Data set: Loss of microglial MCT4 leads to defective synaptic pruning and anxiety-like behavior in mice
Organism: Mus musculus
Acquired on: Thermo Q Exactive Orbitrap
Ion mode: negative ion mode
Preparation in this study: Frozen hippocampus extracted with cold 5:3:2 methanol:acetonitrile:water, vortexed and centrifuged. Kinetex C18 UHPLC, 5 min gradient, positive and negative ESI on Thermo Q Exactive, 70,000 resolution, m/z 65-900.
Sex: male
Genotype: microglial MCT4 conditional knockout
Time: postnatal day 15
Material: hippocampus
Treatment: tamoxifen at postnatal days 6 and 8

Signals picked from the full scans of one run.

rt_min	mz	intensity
0.54	282.521	7.6e4
0.54	563.112	7.0e4
0.54	184.985	5.8e4
0.54	317.098	5.7e4
0.54	421.987	5.0e4
0.54	306.066	4.8e4
0.54	302.099	2.8e4
0.54	137.039	2.4e4
0.54	352.045	2.1e4
0.54	301.531	1.9e4
0.54	243.062	1.9e4
0.54	633.126	1.4e4
0.54	306.960	9.6e4
0.54	497.092	8.5e4
0.54	246.939	6.5e4
0.54	429.020	5.2e4
0.54	363.034	5.1e4
0.54	145.049	4.5e4
0.54	328.936	4.4e4
0.54	308.955	4.0e4
0.54	558.064	3.4e4
0.54	236.023	3.3e4
0.54	131.034	3.2e4
0.54	533.102	2.5e4
0.54	560.079	2.3e4
0.54	306.040	2.1e4
0.54	333.028	1.8e4
0.55	111.007	8.9e4
0.55	583.057	8.7e4
0.55	199.000	8.5e4
0.55	103.002	6.9e4
0.55	176.526	6.6e4
0.55	243.027	6.4e4
0.55	307.958	5.7e4
0.55	399.009	3.9e4
0.55	553.047	3.9e4
0.55	210.909	3.5e4
0.55	202.949	2.9e4
0.55	382.100	2.9e4
0.55	261.038	2.5e4
0.55	213.016	2.5e4
0.55	248.934	2.1e4
0.55	338.988	2.0e4
0.55	402.037	8.3e4
0.55	257.006	7.5e4
0.55	197.894	6.9e4
0.55	230.990	6.6e4
0.55	382.549	6.3e4
0.55	518.981	6.0e4
0.55	459.031	6.0e4
0.55	268.983	5.4e4
0.55	670.091	4.7e4
0.55	398.025	4.4e4
0.55	254.958	4.0e4
0.55	709.120	3.5e4
0.55	313.066	3.2e4
0.56	564.975	9.5e4
0.56	558.004	8.6e4
0.56	138.979	7.7e4
0.56	371.014	7.5e4
0.56	233.077	6.0e4
0.56	85.028	5.5e4
0.56	466.997	5.2e4
0.56	260.088	4.9e4
0.56	80.962	4.8e4
0.56	306.939	4.2e4
0.56	282.084	3.9e4
0.56	363.981	3.8e4
0.56	178.939	3.8e4
0.56	622.078	3.4e4
0.56	189.051	9.5e4
0.56	341.999	7.9e4
0.56	275.125	7.4e4
0.56	248.968	4.8e4
0.56	154.974	4.5e4
0.56	397.039	3.9e4
0.56	86.760	3.3e4
0.56	379.946	3.2e4
0.57	105.018	8.8e4
0.57	288.083	8.7e4
0.57	274.104	8.0e4
0.57	258.038	7.1e4
0.57	193.034	5.4e4
0.57	331.071	5.2e4
0.57	290.099	4.5e4
0.57	446.964	4.0e4
0.57	392.059	3.9e4
0.57	245.971	3.9e4
0.57	150.888	3.7e4
0.57	345.023	2.4e4
0.57	378.012	9.5e4
0.57	279.566	9.4e4
0.57	204.003	9.3e4
0.57	242.991	8.9e4
0.57	152.001	8.9e4
0.57	251.988	8.7e4
0.57	253.049	7.6e4
0.57	112.953	7.4e4
0.57	320.054	7.3e4
0.57	290.088	6.8e4
0.57	560.139	6.6e4
0.57	98.965	6.5e4
0.57	279.083	6.4e4
0.57	357.947	6.4e4
0.57	586.034	6.2e4
0.57	203.066	5.7e4
0.57	138.889	5.3e4
0.57	287.052	5.3e4
0.57	429.057	4.9e4
0.57	433.942	4.9e4
0.57	263.070	4.5e4
0.57	464.046	4.1e4
0.57	224.923	4.1e4
0.57	163.839	4.0e4
0.57	727.054	3.7e4
0.57	183.970	3.4e4
0.57	222.968	3.4e4
0.57	301.065	3.4e4
0.57	302.044	3.1e4
0.57	333.049	3.1e4
0.57	99.924	3.0e4
0.57	379.029	2.9e4
0.57	229.082	2.8e4
0.57	726.060	2.6e4
0.57	630.111	2.6e4
0.57	270.073	2.0e4
0.58	187.000	9.1e4
0.58	182.058	9.0e4
0.58	427.088	8.4e4
0.58	530.105	8.3e4
0.58	145.013	8.0e4
0.58	126.986	7.2e4
0.58	72.991	7.2e4
0.58	208.985	7.0e4
0.58	321.087	6.8e4
0.58	226.995	6.7e4
0.58	155.864	6.4e4
0.58	502.029	6.3e4
0.58	189.039	6.1e4
0.58	294.029	6.0e4
0.58	519.031	5.9e4
0.58	587.119	5.7e4
0.58	413.073	5.6e4
0.58	142.015	5.4e4
0.58	344.075	5.2e4
0.58	231.098	4.8e4
0.58	238.939	4.6e4
0.58	239.936	4.2e4
0.58	400.040	3.9e4
0.58	315.081	3.9e4
0.58	219.969	3.6e4
0.58	163.023	3.5e4
0.58	129.031	2.6e4
0.59	309.046	7.5e4
0.59	613.160	7.3e4
0.59	199.037	6.9e4
0.59	566.105	6.9e4
0.59	122.984	6.5e4
0.59	470.130	5.8e4
0.59	116.034	5.5e4
0.59	152.533	4.9e4
0.59	542.009	4.8e4
0.59	177.984	4.6e4
0.59	315.096	4.3e4
0.59	406.001	4.3e4
0.59	92.926	4.2e4
0.59	76.519	4.2e4
0.59	350.109	3.4e4
0.59	432.074	3.3e4
0.59	404.998	2.4e4
0.59	239.992	2.4e4
0.59	161.893	2.3e4
0.59	300.039	1.9e4
0.59	426.034	3.8e4
0.59	158.892	1.7e4
0.60	249.042	2.1e4
0.60	146.982	1.7e4
0.60	286.060	1.7e4
0.61	154.927	6.1e4
0.61	156.924	2.0e4
0.61	145.049	1.6e4
0.61	191.066	1.2e4
0.61	232.093	1.1e4
0.62	347.102	8.2e4
0.62	197.969	6.8e4
0.62	259.970	6.5e4
0.62	247.970	6.4e4
0.62	137.034	5.0e4
0.62	249.966	2.7e4
0.62	229.998	2.4e4
0.62	233.955	2.1e4
0.62	303.012	2.1e4
0.62	157.086	1.9e4
0.62	164.894	1.9e4
0.62	192.957	1.8e4
0.62	356.029	1.6e4
0.62	232.997	1.6e4
0.62	285.926	1.3e4
0.62	168.027	9.4e4
0.62	177.967	3.9e4
0.62	99.005	3.6e4
0.62	236.970	3.2e4
0.62	496.087	2.9e4
0.62	207.998	2.7e4
0.62	143.070	2.5e4
0.62	76.968	2.2e4
0.62	174.954	2.2e4
0.62	254.958	2.1e4
0.62	170.892	1.8e4
0.62	281.969	1.7e4
0.62	198.917	1.7e4
0.62	171.101	1.5e4
0.62	139.050	1.4e4
0.62	212.909	1.1e4
0.63	132.980	8.0e4
0.63	115.039	7.7e4
0.63	201.024	3.3e4
0.63	265.026	9.0e4
0.63	471.069	8.8e4
0.63	266.088	7.6e4
0.63	155.045	7.2e4
0.63	177.039	6.1e4
0.63	384.036	5.4e4
0.63	206.010	4.4e4
0.63	307.114	3.5e4
0.63	205.921	3.2e4
0.64	268.103	7.6e4
0.64	281.996	5.0e4
0.64	430.953	4.9e4
0.64	112.986	4.8e4
0.64	191.994	2.5e4
0.64	99.044	2.3e4
0.64	73.015	1.6e4
0.65	81.951	7.7e4
0.65	121.990	7.1e4
0.65	93.971	6.5e4
0.65	536.997	6.1e4
0.65	771.063	3.8e4
0.65	376.032	3.5e4
0.65	105.044	2.2e4
0.65	96.008	2.1e4
0.65	299.103	8.2e4
0.65	108.011	8.2e4
0.65	316.116	7.1e4
0.65	128.006	6.9e4
0.65	80.963	4.6e4
0.65	253.013	2.5e4
0.66	220.118	9.2e4
0.66	146.081	8.4e4
0.66	285.112	7.4e4
0.66	306.086	6.1e4
0.66	150.022	3.7e4
0.66	98.034	1.7e4
0.66	407.200	8.8e4
0.66	638.171	7.6e4
0.66	113.034	7.3e4
0.66	291.167	6.9e4
0.66	466.123	4.1e4
0.66	298.113	3.9e4
0.66	113.023	3.9e4
0.66	134.016	3.5e4
0.66	387.164	2.7e4
0.66	73.039	1.3e4
0.67	189.087	9.0e4
0.67	276.131	8.3e4
0.67	523.270	8.1e4
0.67	149.044	6.1e4
0.67	359.108	4.4e4
0.67	97.026	4.3e4
0.67	121.040	1.6e4
0.67	253.092	1.4e4
0.67	484.122	8.5e4
0.67	137.034	7.7e4
0.67	282.051	7.1e4
0.67	424.093	5.9e4
0.67	271.080	4.8e4
0.67	288.051	4.4e4
0.67	418.038	4.1e4
0.67	144.076	3.9e4
0.67	288.106	3.5e4
0.67	171.076	3.3e4
0.67	274.035	2.9e4
0.67	430.147	2.8e4
0.67	402.150	2.5e4
0.67	195.050	2.4e4
0.67	664.211	2.4e4
0.67	355.001	1.8e4
0.68	223.081	9.5e4
0.68	209.066	4.8e4
0.68	198.049	4.3e4
0.68	212.064	3.7e4
0.68	609.137	3.0e4
0.68	279.076	2.8e4
0.68	228.030	2.7e4
0.68	161.893	2.1e4
0.68	246.003	1.8e4
0.68	171.005	1.5e4
0.69	165.039	8.1e4
0.69	83.012	6.7e4
0.69	222.097	4.1e4
0.69	254.033	3.4e4
0.69	214.013	3.1e4
0.69	337.088	9.6e4
0.69	319.078	8.0e4
0.69	334.044	6.8e4
0.69	346.088	4.9e4
0.69	168.077	4.0e4
0.69	217.118	2.9e4
0.69	348.060	2.9e4
0.69	336.104	2.2e4
0.69	141.091	1.2e4
0.69	426.021	9.2e3
0.69	293.063	9.2e3
0.70	208.985	9.3e4
0.70	251.040	9.2e4
0.70	254.015	9.0e4
0.70	290.945	8.9e4
0.70	124.986	8.4e4
0.70	314.028	8.2e4
0.70	365.050	8.0e4
0.70	332.038	8.0e4
0.70	175.024	7.9e4
0.70	177.039	7.5e4
0.70	101.059	6.9e4
0.70	298.023	6.8e4
0.70	223.045	6.3e4
0.70	268.070	5.2e4
0.70	187.108	5.1e4
0.70	272.934	4.4e4
0.70	341.039	4.3e4
0.70	401.057	4.1e4
0.70	326.060	3.9e4
0.70	328.078	3.7e4
0.70	279.039	3.6e4
0.70	68.997	3.1e4
0.70	320.005	3.1e4
0.70	171.101	2.9e4
0.70	408.092	2.8e4
0.70	163.024	2.8e4
0.70	150.038	2.5e4
0.70	308.955	2.4e4
0.70	302.100	2.4e4
0.70	423.058	2.3e4
0.70	160.060	2.0e4
0.70	142.014	2.0e4
0.70	245.066	2.0e4
0.70	391.032	1.9e4
0.70	539.066	1.8e4
0.70	240.996	1.7e4
0.70	96.991	1.6e4
0.70	165.018	1.6e4
0.70	405.048	1.5e4
0.70	287.008	1.5e4
0.70	320.062	1.4e4
0.70	110.023	1.2e4
0.70	94.028	1.2e4
0.70	256.985	9.3e3
0.70	303.012	1.8e4
0.70	369.007	1.8e4
0.70	166.995	1.6e4
0.71	134.046	7.3e4
0.71	243.966	4.2e4
0.71	130.943	3.8e4
0.71	176.935	2.3e4
0.71	96.965	1.5e4
0.71	181.965	1.3e4
0.72	152.043	9.0e4
0.72	136.890	8.4e4
0.72	186.019	3.9e4
0.72	194.945	3.8e4
0.72	237.988	2.7e4
0.72	135.893	2.6e4
0.72	197.974	2.5e4
0.72	96.976	2.0e4
0.72	299.098	1.4e4
0.72	132.899	1.4e4
0.72	137.890	1.2e4
0.72	228.965	1.1e4
0.72	271.998	1.1e4
0.72	146.023	1.0e4
0.72	188.971	9.0e4
0.72	161.099	7.8e4
0.72	104.985	5.8e4
0.72	108.995	5.0e4
0.72	146.960	4.2e4
0.72	95.979	3.7e4
0.72	76.968	3.6e4
0.72	115.919	3.5e4
0.72	174.946	3.2e4
0.72	146.996	3.2e4
0.72	189.007	3.1e4
0.72	172.957	3.1e4
0.72	152.926	3.1e4
0.72	270.003	2.9e4
0.72	177.967	2.6e4
0.72	236.971	2.6e4
0.72	221.957	2.5e4
0.72	196.894	2.3e4
0.72	168.947	2.2e4
0.72	174.954	2.1e4
